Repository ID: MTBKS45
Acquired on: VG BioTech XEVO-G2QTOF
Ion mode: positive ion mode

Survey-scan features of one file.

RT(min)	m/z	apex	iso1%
0.71	224.990	8.4e2	-
0.72	146.166	2.7e3	8
0.72	128.020	5.9e3	-
0.72	153.034	7.4e2	-
0.72	201.975	1.4e3	-
0.72	242.000	8.6e2	-
0.72	200.974	4.4e3	-
0.72	214.919	1.6e3	7
0.72	143.997	1.2e3	-
0.72	152.036	8.2e2	-
0.73	111.010	3.1e3	-
0.73	239.968	1.4e3	-
0.73	130.017	1.1e3	-
0.73	129.021	1.1e3	-
0.73	184.961	9.9e2	-
0.73	223.991	5.1e3	-
0.73	426.902	7.6e2	-
0.73	183.965	7.3e2	-
0.73	224.992	1.9e3	-
0.73	202.972	1.6e3	-
0.73	114.988	1.1e3	-
0.73	225.988	1.9e3	-
0.73	216.952	1.5e3	-
0.73	151.036	4.2e3	-
0.73	198.941	3.9e3	18
0.73	112.007	2.8e3	4
0.73	312.922	8.8e2	-
0.74	110.009	1.4e4	-
0.74	125.987	3.3e3	-
0.74	182.964	2.6e3	-
0.74	263.934	7.2e2	-
0.74	132.998	9.7e2	-
0.74	268.949	6.8e2	-
0.75	114.103	4.0e3	-
0.75	131.129	5.3e3	-
0.77	116.071	1.7e3	-
0.78	236.906	1.2e3	-
0.78	320.867	4.1e3	22
0.78	406.947	8.0e2	18
0.79	336.844	1.9e3	-
0.79	404.826	7.8e2	-
0.79	488.789	1.1e3	24
0.79	546.732	6.9e2	-
0.79	209.010	1.7e3	-
0.79	376.933	9.3e2	-
0.81	374.815	1.0e3	-
0.81	710.658	1.6e3	-
0.81	878.577	8.8e2	42
0.81	546.728	1.1e3	-
0.81	962.542	9.9e2	-
0.82	294.845	1.0e3	-
0.82	1048.500	1.0e3	-
0.82	628.693	8.4e2	-
0.82	880.579	8.3e2	-
0.82	206.887	2.1e4	-
0.82	290.849	2.1e4	4
0.82	542.733	9.1e3	9
0.82	124.923	2.2e3	-
0.82	374.809	1.6e3	-
0.82	1046.503	9.4e2	-
0.82	462.768	8.6e2	-
0.82	1132.462	8.0e2	-
0.82	458.771	7.7e3	7
0.82	628.702	7.0e2	-
0.82	122.925	1.3e4	-
0.82	208.885	5.1e3	4
0.82	626.694	1.6e3	-
0.82	794.619	1.2e3	-
0.82	712.653	9.1e2	19
0.82	670.838	2.0e3	-
0.83	632.655	7.5e2	-
0.83	189.160	1.3e3	-
0.83	334.993	3.9e3	-
0.83	253.030	3.2e3	-
0.83	420.953	1.7e3	-
0.83	588.875	1.1e3	-
0.83	672.840	9.7e2	-
0.83	296.810	7.2e2	-
0.83	380.770	1.1e3	-
0.83	349.885	9.5e2	-
0.84	418.954	5.3e3	-
0.84	586.877	2.1e3	-
0.84	502.916	1.4e3	-
0.84	265.924	9.1e2	-
0.84	210.971	7.8e2	-
0.84	336.991	1.0e3	-
0.84	251.032	1.8e4	9
0.84	181.962	2.8e3	-
0.84	292.935	1.5e3	-
0.84	306.950	1.2e3	-
0.84	463.099	1.1e3	-
0.84	390.912	1.0e3	-
0.84	421.041	7.9e2	-
0.85	435.055	1.2e3	-
0.85	214.850	1.1e3	-
0.85	208.974	4.4e3	-
0.85	212.852	3.9e3	-
0.85	306.953	9.2e2	-
0.85	196.049	2.7e3	-
0.85	365.991	8.0e2	-
0.85	222.989	1.1e4	7
0.85	392.997	1.0e3	-
0.85	213.076	1.2e4	9
0.85	407.015	8.6e2	-
0.86	349.232	8.4e2	17
0.86	296.067	2.3e3	14
0.86	222.030	1.6e3	-
0.86	243.184	9.7e2	-
0.86	116.070	7.8e2	-
0.86	175.120	5.4e4	10
0.86	158.093	1.8e3	-
0.86	167.022	8.1e2	-
0.86	104.107	7.6e3	8
0.86	185.033	5.6e3	6
0.86	349.007	8.4e2	-
0.87	130.050	1.4e4	7
0.87	147.077	8.7e3	5
0.87	184.074	2.2e3	-
0.87	323.939	9.7e2	-
0.87	310.829	9.3e2	-
0.87	139.915	1.1e3	-
0.87	189.136	7.4e2	-
0.88	174.896	2.0e3	-
0.88	240.867	8.4e2	-
0.89	148.061	1.4e3	16
0.89	252.975	8.7e2	-
0.90	127.040	7.0e2	-
0.90	219.028	1.3e3	-
0.90	159.078	7.6e2	-
0.94	271.978	1.4e3	-
0.94	467.034	7.9e2	27
0.94	265.112	7.4e2	-
0.94	370.177	7.0e2	-
0.94	234.021	1.8e4	9
0.94	429.076	2.8e3	-
0.95	624.133	6.9e2	-
0.95	196.064	4.6e4	9
0.95	313.125	7.7e2	-
0.95	311.128	1.0e4	-
0.95	342.134	1.6e3	-
0.96	391.121	1.2e4	18
0.96	343.117	8.7e2	25
0.96	198.061	2.7e3	-
0.96	633.113	8.1e2	39
0.96	312.131	1.7e3	-
0.96	263.087	8.1e2	-
0.96	553.120	1.6e3	16
0.97	553.153	1.8e3	24
0.97	256.080	6.9e2	-
0.97	359.102	1.6e3	-
0.97	407.115	1.0e3	-
0.97	116.071	1.1e4	8
0.97	344.084	1.5e3	17
0.97	141.019	1.2e3	18
0.97	197.048	9.5e2	-
0.97	244.093	9.4e2	-
0.97	358.100	8.9e3	19
0.97	182.031	1.4e3	10
0.97	198.042	1.2e3	12
0.97	263.090	6.9e2	-
0.98	212.060	2.3e3	14
0.98	397.052	7.4e2	-
0.98	332.135	9.4e2	22
0.98	612.167	7.3e2	-
0.98	189.041	7.3e2	-
0.98	396.056	4.9e3	16
0.98	381.080	3.4e3	-
0.98	177.040	1.4e3	-
0.98	327.126	7.7e2	-
0.98	476.012	2.3e3	-
0.98	302.137	7.5e2	-
0.98	196.046	6.3e3	-
0.98	382.040	8.4e2	-
0.98	438.060	6.8e2	-
0.99	263.018	1.8e3	-
0.99	513.968	9.7e2	-
1.00	189.039	7.4e2	-
1.01	118.086	1.1e3	-
1.01	513.965	6.9e2	-
1.06	308.092	6.7e3	16
1.06	346.046	7.9e2	-
1.06	179.049	9.7e2	-
1.11	309.092	7.2e2	-
1.19	179.048	6.9e2	-
1.20	309.095	8.3e2	-
1.21	175.025	7.3e2	-
1.21	179.050	7.0e2	-
1.27	141.959	8.0e2	-
1.31	212.060	1.8e3	-
1.33	118.087	1.0e3	-
1.37	344.082	7.6e2	-
1.38	182.032	1.5e3	-
1.38	344.085	9.8e2	15
1.39	302.136	8.6e2	-
1.43	196.047	7.6e2	-
1.44	169.037	1.9e3	-
1.47	141.959	7.6e2	-
1.50	175.120	7.3e2	-
1.53	158.964	7.1e2	-
1.54	251.070	7.4e2	-
1.55	308.093	2.1e4	16
1.55	162.023	1.0e3	14
1.55	179.050	3.2e3	-
1.56	233.061	1.1e3	-
1.62	158.962	8.2e2	-
1.66	158.962	7.8e2	-
1.67	141.959	9.0e2	-
1.73	438.060	7.1e2	28
1.74	132.048	7.9e2	-
1.74	196.047	1.8e4	10
1.74	795.149	2.1e3	33
1.74	128.053	1.0e3	-
1.74	358.099	1.1e4	18
1.74	438.053	7.2e2	-
1.74	396.056	1.3e3	-
1.74	411.011	9.0e2	-
1.75	146.064	1.7e3	10
1.75	308.091	7.3e2	-
1.76	130.050	8.8e2	-
1.77	332.135	2.8e3	-
1.81	182.082	7.0e3	-
1.81	165.055	3.2e3	10
1.82	136.076	1.7e3	-
1.82	163.061	8.3e2	-
1.83	471.116	7.4e2	-
1.83	145.050	1.4e3	-
1.83	470.110	1.8e3	-
1.83	196.048	7.8e2	-
1.83	127.040	1.1e3	-
1.83	247.059	7.5e2	-
1.84	307.084	7.2e2	-
1.84	231.085	7.1e2	-
1.85	332.133	6.9e2	-
1.86	241.156	7.3e2	-
1.86	121.065	1.9e3	14
1.87	138.091	7.0e2	-
1.90	132.102	9.6e3	9
1.93	210.062	1.7e3	-
1.93	372.115	1.3e3	-
1.93	160.079	7.6e2	-
1.97	132.103	1.2e4	8
2.03	180.089	2.1e3	-
2.04	195.070	8.8e2	-
2.05	254.164	1.4e3	18
2.05	254.161	1.3e3	19
2.08	124.039	9.7e2	11
2.08	291.085	8.1e2	11
2.08	253.129	8.1e2	-
2.10	306.102	6.3e3	16
2.12	146.062	7.6e2	-
2.12	538.128	7.2e2	-
2.19	286.140	8.8e2	-
2.19	180.064	7.1e2	-
2.20	226.072	4.1e3	-
2.20	209.045	1.2e3	-
2.20	164.071	1.2e3	-
2.20	180.066	9.1e2	-
2.21	192.066	8.2e2	13
2.21	210.077	3.7e3	17
2.22	164.074	8.1e2	-
2.24	146.064	1.8e3	-
2.27	289.072	2.5e3	-
2.27	138.055	8.5e2	-
2.29	291.087	7.5e2	-
2.31	291.082	7.3e2	-
2.34	454.171	7.8e2	-
2.35	166.087	2.1e4	-
2.35	131.049	8.9e2	-
2.35	149.060	8.8e2	-
2.35	120.081	1.2e4	10
2.35	167.090	2.4e3	-
2.36	485.214	1.6e3	-
2.38	240.052	5.7e3	-
2.38	241.055	7.5e2	-
2.41	158.082	3.2e3	-
2.41	365.193	1.1e3	17
2.41	112.076	7.1e2	-
2.44	358.091	1.5e3	-
2.44	127.040	9.8e2	-
2.45	231.051	1.2e3	15
2.45	333.058	8.7e2	12
2.46	312.130	9.6e2	-
2.46	225.076	7.4e2	-
2.46	333.062	1.2e3	-
2.48	220.119	3.2e3	12
2.49	206.047	1.0e3	-
2.54	158.082	6.9e2	-
2.55	192.143	1.1e3	-
2.59	392.102	1.1e3	-
2.60	188.110	7.6e2	-
2.60	238.095	1.0e3	-
2.61	188.112	7.7e2	-
2.63	130.066	6.8e2	-
2.66	158.962	1.8e3	9
2.71	339.109	1.7e3	-
2.71	321.098	7.7e2	-
2.75	321.099	7.5e2	-
2.83	188.072	7.0e3	-
2.83	205.098	2.9e3	-
2.84	189.075	1.0e3	-
2.85	181.055	7.8e2	-
2.86	395.016	9.6e2	-
2.86	162.041	3.0e3	-
2.86	132.048	2.9e3	8
2.86	536.129	1.5e3	-
2.86	114.037	1.1e3	-
2.86	342.105	5.2e3	18
2.86	180.052	7.1e3	9
2.86	324.095	2.6e3	26
2.87	343.110	9.0e2	-
2.91	191.035	7.1e2	-
3.02	186.957	6.8e2	-
3.03	225.077	1.7e3	-
3.04	252.110	5.6e3	17
3.04	202.127	3.5e3	16
3.05	414.162	3.2e3	19
3.07	207.060	1.3e4	13
3.07	130.065	3.1e3	15
3.07	369.113	4.0e3	21
3.07	277.167	6.9e2	-
3.10	758.224	1.4e3	-
3.10	757.222	3.1e3	-
3.11	611.161	9.1e2	-
3.12	611.166	9.0e2	-
3.14	369.118	7.9e2	-
3.17	186.957	6.9e2	-
3.18	353.137	7.8e2	-
3.19	207.064	8.5e2	-
3.21	1138.298	8.1e2	-
3.22	1137.296	1.2e3	-
3.24	1138.304	7.6e2	-
3.25	440.148	7.1e2	-
3.26	741.226	5.6e3	46
3.26	595.167	2.5e3	24
3.26	207.066	1.6e3	-
3.26	433.114	2.3e3	-
3.27	353.135	1.3e3	20
3.35	441.047	7.5e2	-
3.36	224.069	1.7e3	-
3.36	425.085	2.3e3	-
3.36	386.121	1.3e3	-
3.37	440.040	1.1e3	-
3.37	225.077	1.2e4	14
3.37	207.066	3.0e4	14
3.37	432.186	1.0e3	-
3.38	404.154	7.2e2	-
3.38	175.039	1.7e3	15
3.42	538.190	8.9e2	-
3.43	225.151	7.4e2	-
3.43	207.139	1.3e3	-
3.44	193.127	1.8e3	22
3.45	449.110	1.1e3	26
3.45	611.163	4.5e3	38
3.45	209.155	1.2e3	-
3.47	404.156	8.8e2	-
3.50	237.071	5.0e3	-
3.50	400.125	8.8e2	-
3.50	208.070	7.1e2	-
3.50	160.076	3.7e3	-
3.51	399.123	3.4e3	-
3.52	238.074	7.4e2	-
3.53	354.118	9.8e2	-
3.54	233.085	1.0e3	17
3.55	425.156	1.0e3	-
3.55	189.128	7.8e2	-
3.55	1343.352	6.6e3	73
3.55	207.139	5.8e3	18
3.55	209.154	1.2e3	-
3.56	225.149	7.1e2	-
3.56	1346.371	6.8e2	25
3.56	191.142	8.9e2	-
3.56	149.096	6.9e2	-
3.56	432.258	7.5e2	40
3.59	321.097	7.6e2	-
3.60	809.249	8.3e2	38
3.60	321.099	1.1e3	-
3.60	647.197	8.4e2	-
3.61	339.108	2.8e3	-
3.62	354.117	7.5e2	-
3.62	207.141	6.9e2	-
3.63	207.066	2.1e3	18
3.64	1344.363	6.9e2	-
3.64	354.119	1.6e3	32
3.64	160.076	2.1e3	-
3.64	353.174	7.1e2	-
3.65	353.167	7.2e2	-
3.66	353.178	1.0e3	-
3.67	191.144	8.3e2	-
3.68	235.182	4.9e4	18
3.68	595.167	5.9e3	-
3.68	209.155	2.5e3	-
3.69	433.114	1.9e3	18
3.69	237.187	8.8e2	-
3.69	596.170	1.8e3	-
3.70	339.108	1.4e3	-
3.71	218.104	8.8e2	-
3.71	172.097	3.1e3	-
3.72	449.107	2.1e3	-
3.72	449.109	2.0e3	-
3.74	625.174	8.3e2	-
